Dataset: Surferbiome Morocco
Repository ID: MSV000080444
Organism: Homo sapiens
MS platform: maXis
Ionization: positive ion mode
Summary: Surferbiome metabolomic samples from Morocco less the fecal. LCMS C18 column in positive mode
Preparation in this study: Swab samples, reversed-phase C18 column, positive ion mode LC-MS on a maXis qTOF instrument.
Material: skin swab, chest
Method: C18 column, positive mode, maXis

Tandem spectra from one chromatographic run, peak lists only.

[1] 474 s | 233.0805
[
• 233.080 → 1000;
• 209.033 → 37;
• 187.075 → 103;
• 161.134 → 62;
• 143.001 → 108
]

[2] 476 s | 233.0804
[
• 233.082 → 1000;
• 200.075 → 130;
• 156.129 → 48;
• 137.153 → 160;
• 123.121 → 155;
• 110.990 → 45
]

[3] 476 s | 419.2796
[
• 417.294 → 473;
• 400.335 → 133;
• 399.323 → 113;
• 280.220 → 121;
• 254.220 → 399;
• 253.219 → 1000;
• 233.149 → 121;
• 219.140 → 155;
• 149.062 → 780;
• 133.086 → 275;
• 125.092 → 137;
• 121.107 → 136;
• 103.104 → 149;
• 85.064 → 118
]

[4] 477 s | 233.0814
[
• 233.082 → 1000;
• 216.778 → 29;
• 215.185 → 115;
• 215.107 → 76;
• 199.151 → 105;
• 196.247 → 99;
• 190.103 → 64;
• 189.131 → 79;
• 124.921 → 101;
• 111.016 → 9
]

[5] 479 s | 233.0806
[
• 233.081 → 1000;
• 217.100 → 138;
• 168.040 → 57;
• 135.161 → 92;
• 118.068 → 145
]

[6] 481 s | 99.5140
[
• 97.010 → 1000;
• 95.917 → 388;
• 89.004 → 988;
• 83.086 → 506
]

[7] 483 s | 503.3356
[
• 503.336 → 1000;
• 501.362 → 114;
• 500.384 → 63;
• 460.328 → 69;
• 459.324 → 90;
• 459.043 → 52;
• 329.241 → 47;
• 281.122 → 48;
• 269.239 → 49;
• 219.155 → 63;
• 199.132 → 61;
• 151.073 → 54;
• 149.065 → 53;
• 133.089 → 64
]

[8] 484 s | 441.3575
[
• 441.357 → 1000;
• 439.353 → 125;
• 439.316 → 48;
• 425.337 → 82;
• 231.139 → 50;
• 199.160 → 47;
• 187.133 → 62;
• 182.122 → 47;
• 179.151 → 54;
• 177.159 → 48;
• 141.093 → 167;
• 125.102 → 53;
• 123.080 → 48;
• 97.067 → 69
]

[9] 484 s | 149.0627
[
• 149.062 → 1000;
• 146.013 → 104;
• 141.069 → 102;
• 118.972 → 130;
• 108.057 → 51;
• 106.036 → 176;
• 105.034 → 430;
• 99.930 → 135
]

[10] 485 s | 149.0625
[
• 149.062 → 1000;
• 138.994 → 95;
• 131.010 → 168;
• 126.978 → 143;
• 117.964 → 88;
• 116.974 → 192;
• 105.034 → 280;
• 77.041 → 95
]

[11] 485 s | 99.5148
[
• 97.016 → 1000;
• 79.999 → 965
]

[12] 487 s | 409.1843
[
• 407.371 → 205;
• 393.346 → 204;
• 351.302 → 117;
• 299.271 → 109;
• 257.232 → 111;
• 228.168 → 114;
• 225.044 → 130;
• 206.080 → 177;
• 204.092 → 177;
• 174.117 → 138;
• 173.123 → 319;
• 172.116 → 1000;
• 135.116 → 117;
• 116.055 → 287
]

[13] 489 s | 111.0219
[
• 109.518 → 827;
• 108.520 → 885;
• 100.512 → 531;
• 99.747 → 92;
• 99.513 → 1000;
• 98.516 → 254;
• 98.421 → 108;
• 98.398 → 150;
• 97.954 → 158;
• 97.020 → 219;
• 90.512 → 265;
• 89.506 → 239;
• 86.533 → 211;
• 82.480 → 250
]

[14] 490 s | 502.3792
[
• 500.402 → 357;
• 499.395 → 610;
• 465.361 → 275;
• 349.262 → 242;
• 332.202 → 189;
• 291.221 → 216;
• 233.178 → 253;
• 175.134 → 899;
• 174.150 → 168;
• 173.156 → 534;
• 163.115 → 189;
• 117.093 → 1000;
• 115.113 → 873;
• 115.077 → 183
]

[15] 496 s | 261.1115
[
• 261.113 → 1000;
• 244.276 → 57;
• 232.110 → 77;
• 227.166 → 95;
• 162.989 → 79;
• 155.105 → 39;
• 144.981 → 67;
• 115.112 → 79;
• 97.104 → 85
]

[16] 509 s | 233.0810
[
• 233.082 → 1000;
• 231.039 → 124;
• 217.164 → 25;
• 193.105 → 75;
• 145.933 → 110;
• 94.132 → 90;
• 77.046 → 60
]

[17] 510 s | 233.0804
[
• 233.082 → 1000;
• 228.123 → 32;
• 207.017 → 60;
• 192.106 → 102;
• 187.099 → 80;
• 187.001 → 57;
• 182.892 → 80;
• 175.021 → 78;
• 127.114 → 95;
• 91.056 → 83
]

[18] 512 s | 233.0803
[
• 233.079 → 1000;
• 216.105 → 90;
• 175.119 → 88;
• 115.966 → 73;
• 107.090 → 54;
• 100.980 → 55;
• 91.060 → 31
]

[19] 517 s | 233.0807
[
• 233.080 → 1000;
• 215.121 → 154;
• 214.984 → 126;
• 207.121 → 104;
• 163.980 → 92;
• 105.974 → 13
]

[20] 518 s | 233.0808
[
• 233.080 → 1000;
• 186.022 → 78;
• 164.097 → 114;
• 144.162 → 105;
• 134.909 → 9;
• 127.114 → 9;
• 125.065 → 83;
• 105.069 → 64
]

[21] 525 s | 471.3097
[
• 471.309 → 1000;
• 469.383 → 53;
• 469.294 → 43;
• 279.186 → 19;
• 266.999 → 20;
• 225.137 → 24;
• 173.118 → 19;
• 172.117 → 35;
• 163.075 → 19;
• 145.056 → 21;
• 143.075 → 19;
• 130.160 → 21;
• 116.052 → 54;
• 99.045 → 21
]

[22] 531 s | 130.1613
[
• 130.162 → 1000;
• 124.966 → 21;
• 123.039 → 20;
• 88.045 → 26;
• 86.101 → 23
]

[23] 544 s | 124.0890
[
• 124.124 → 6;
• 124.089 → 1000;
• 124.037 → 36;
• 123.967 → 42;
• 123.110 → 40;
• 123.093 → 106;
• 123.058 → 34
]

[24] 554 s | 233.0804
[
• 233.080 → 1000;
• 231.126 → 87;
• 217.104 → 60;
• 209.988 → 66;
• 191.902 → 57;
• 183.140 → 73;
• 123.094 → 90;
• 122.062 → 59;
• 90.867 → 71;
• 87.978 → 71;
• 74.925 → 80
]

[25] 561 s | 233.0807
[
• 233.082 → 1000;
• 216.140 → 76;
• 216.076 → 126;
• 211.145 → 72;
• 190.896 → 124;
• 190.105 → 95;
• 189.999 → 99;
• 94.046 → 122
]

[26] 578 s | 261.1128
[
• 261.112 → 1000;
• 259.282 → 62;
• 258.978 → 42;
• 256.282 → 120;
• 251.906 → 78;
• 218.179 → 92;
• 205.086 → 115;
• 189.123 → 71;
• 172.109 → 89;
• 168.140 → 100;
• 164.122 → 63;
• 145.137 → 10;
• 80.947 → 112
]

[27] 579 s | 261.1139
[
• 261.116 → 1000;
• 244.095 → 120;
• 242.196 → 136;
• 240.192 → 130;
• 238.879 → 91;
• 192.875 → 85;
• 189.082 → 109;
• 177.068 → 101;
• 172.112 → 103;
• 168.860 → 101;
• 168.078 → 81;
• 126.023 → 89;
• 113.059 → 95;
• 107.972 → 116
]

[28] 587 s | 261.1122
[
• 255.783 → 630;
• 237.899 → 603;
• 225.148 → 589;
• 219.075 → 411;
• 215.127 → 630;
• 202.872 → 781;
• 191.935 → 603;
• 172.138 → 712;
• 163.985 → 794;
• 155.114 → 438;
• 153.088 → 630;
• 116.966 → 616;
• 90.979 → 685;
• 80.947 → 1000
]

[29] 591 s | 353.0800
[
• 353.081 → 618;
• 351.255 → 136;
• 351.216 → 1000;
• 351.123 → 168;
• 333.202 → 142;
• 308.209 → 133;
• 297.887 → 136;
• 291.200 → 168;
• 281.943 → 201;
• 264.943 → 207;
• 226.137 → 220;
• 155.853 → 191;
• 153.101 → 188;
• 115.118 → 197
]

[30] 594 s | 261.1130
[
• 261.112 → 1000;
• 246.908 → 51;
• 245.162 → 82;
• 244.151 → 166;
• 225.151 → 100;
• 220.844 → 128;
• 197.826 → 15;
• 196.121 → 64;
• 180.879 → 166;
• 178.114 → 133;
• 150.054 → 123;
• 149.127 → 133;
• 147.117 → 161;
• 123.943 → 90
]

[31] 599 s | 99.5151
[
• 98.008 → 418;
• 97.011 → 1000;
• 96.011 → 341;
• 90.949 → 37;
• 89.004 → 359;
• 88.031 → 36;
• 88.006 → 786;
• 87.006 → 977;
• 84.998 → 59;
• 82.997 → 67;
• 79.000 → 86;
• 78.001 → 151;
• 74.941 → 50
]

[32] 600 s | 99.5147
[
• 98.008 → 84;
• 97.011 → 251;
• 96.977 → 29;
• 96.012 → 166;
• 90.950 → 55;
• 90.924 → 31;
• 90.008 → 61;
• 89.003 → 29;
• 88.006 → 90;
• 87.006 → 1000;
• 82.999 → 72;
• 79.002 → 32;
• 78.001 → 116
]

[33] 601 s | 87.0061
[
• 87.006 → 1000;
• 79.002 → 338;
• 77.004 → 282
]
